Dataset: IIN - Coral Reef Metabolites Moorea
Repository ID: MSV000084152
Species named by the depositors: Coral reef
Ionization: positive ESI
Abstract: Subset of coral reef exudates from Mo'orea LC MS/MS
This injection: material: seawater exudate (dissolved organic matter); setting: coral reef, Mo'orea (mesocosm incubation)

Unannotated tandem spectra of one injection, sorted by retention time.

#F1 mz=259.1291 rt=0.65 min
big peaks, over 20%	244.1056,259.1273
mid-size peaks, 5 to 20%	112.0759,184.0845,213.0873
small peaks, up to 5%	86.0598,97.0285,98.0596,100.1116,109.0641,110.0595,129.0183,130.0861,138.0544,151.0866,170.0801,185.0927,199.1079,208.0832,212.0787,223.1085,241.1153

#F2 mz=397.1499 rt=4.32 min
big peaks, over 20%	109.0648,157.1013,189.0912,213.0909,227.1068,229.1217,241.1223,245.1163,255.1014,269.1176,273.1126,287.1284,301.1073,315.1233,319.1196,333.1347,347.1183,361.1263,362.1250,365.1305,379.1386,380.1340

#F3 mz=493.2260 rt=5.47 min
big peaks, over 20%	493.2227
mid-size peaks, 5 to 20%	83.0493,89.0598,95.0491,109.0649,121.0647,159.0807,447.3494
small peaks, up to 5%	85.0649,93.0699,95.0856,105.0698,113.0600,125.0600,131.0856,137.0602,145.1010,149.0601,149.0966,179.0706,439.1765,475.2033

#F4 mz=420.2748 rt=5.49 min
big peaks, over 20%	420.2790
mid-size peaks, 5 to 20%	107.0858,109.0648,146.0964,155.0707,167.0705,169.0867,173.0965,205.0865,247.0965,265.1079,289.1074,307.1172,321.1340,325.1277,335.1122,339.1427,353.1231,367.1383,371.1306,402.1586,403.1768

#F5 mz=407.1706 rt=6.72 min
big peaks, over 20%	315.1281,389.1516,407.1679
mid-size peaks, 5 to 20%	105.0700,107.0854,109.0650,119.0854,123.0807,169.1008,171.1166,173.0966,227.1082,241.1235,283.1334,287.1278,297.1485,311.1277,329.1384,343.1537,371.1898,375.1429,389.2047

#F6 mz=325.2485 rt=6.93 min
big peaks, over 20%	81.0702,93.0700,105.0701,107.0856,119.0856,121.1013,133.1013,145.1014,159.1170,161.0963,175.1116,187.1124,205.1217,229.1220,247.1327,255.1748,261.1488,272.2009,273.1849,275.1281,290.2110,307.1540

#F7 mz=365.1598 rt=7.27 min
big peaks, over 20%	119.0855,145.1014,157.1014,161.0961,171.1171,185.1326,199.1116,213.1277,227.1075,241.1220,245.1172,259.1329,287.1278,287.1609,301.1793,305.1384,319.1545,329.1748,333.1329,347.1485,347.1854,365.1575

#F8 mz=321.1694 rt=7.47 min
big peaks, over 20%	321.1670
mid-size peaks, 5 to 20%	95.0491,107.0857,133.1011,145.1013,157.1012,159.1171,173.1324,183.1168,187.1117,197.1327,201.0910,201.1275,215.1077,215.1434,243.1382,257.1169,257.1530,261.1494,275.1636,289.1428,303.1577

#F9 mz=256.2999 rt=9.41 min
big peaks, over 20%	256.2998
mid-size peaks, 5 to 20%	144.1747
small peaks, up to 5%	185.1202

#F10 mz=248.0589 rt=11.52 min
big peaks, over 20%	225.0432
mid-size peaks, 5 to 20%	227.0227
small peaks, up to 5%	83.0863
